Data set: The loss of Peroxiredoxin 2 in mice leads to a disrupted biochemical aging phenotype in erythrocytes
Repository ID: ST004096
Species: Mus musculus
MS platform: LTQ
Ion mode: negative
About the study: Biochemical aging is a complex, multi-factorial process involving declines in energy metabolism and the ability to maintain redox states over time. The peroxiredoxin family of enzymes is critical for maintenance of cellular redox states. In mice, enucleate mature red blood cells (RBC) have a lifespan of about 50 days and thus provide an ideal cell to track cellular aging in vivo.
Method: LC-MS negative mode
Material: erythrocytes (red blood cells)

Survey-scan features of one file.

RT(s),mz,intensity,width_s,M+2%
300,460.7,1.9e3,6,-
300,537.3,1.8e3,4,-
300,338.5,6.4e3,6,-
300,450.3,5.8e3,2,-
300,342.3,3.2e3,4,-
300,419.1,2.8e3,8,-
300,653.1,2.7e3,1,-
301,504.2,1.2e4,2,-
301,266.4,9.3e3,2,-
301,248.3,3.1e3,8,-
301,416.9,2.8e3,6,-
301,430.3,2.8e3,3,-
301,834.3,2.6e3,6,-
301,384.4,2.2e3,3,-
301,308.6,2.0e3,3,-
301,555.1,1.6e3,4,-
301,525.5,1.5e3,10,-
301,532.8,1.5e3,3,-
301,325.9,4.0e3,4,-
301,322.8,2.6e3,4,-
302,174.5,5.9e3,5,-
302,226.3,4.1e3,3,-
302,456.6,3.4e3,2,-
302,341.3,3.2e3,5,-
302,497.3,2.3e3,5,-
302,405.8,2.2e3,4,-
302,492.9,1.6e3,4,-
302,870.7,1.6e3,3,-
302,835.6,1.5e3,2,-
302,633.4,1.5e3,4,-
302,118.3,4.7e3,8,-
302,400.9,4.5e3,4,-
302,490.7,3.4e3,4,-
302,468.3,3.4e3,4,-
302,392.6,3.3e3,5,-
302,502.4,2.7e3,5,-
302,387.9,2.6e3,4,-
302,378.5,2.3e3,2,-
303,583.7,4.6e3,4,-
303,369.1,3.2e3,6,-
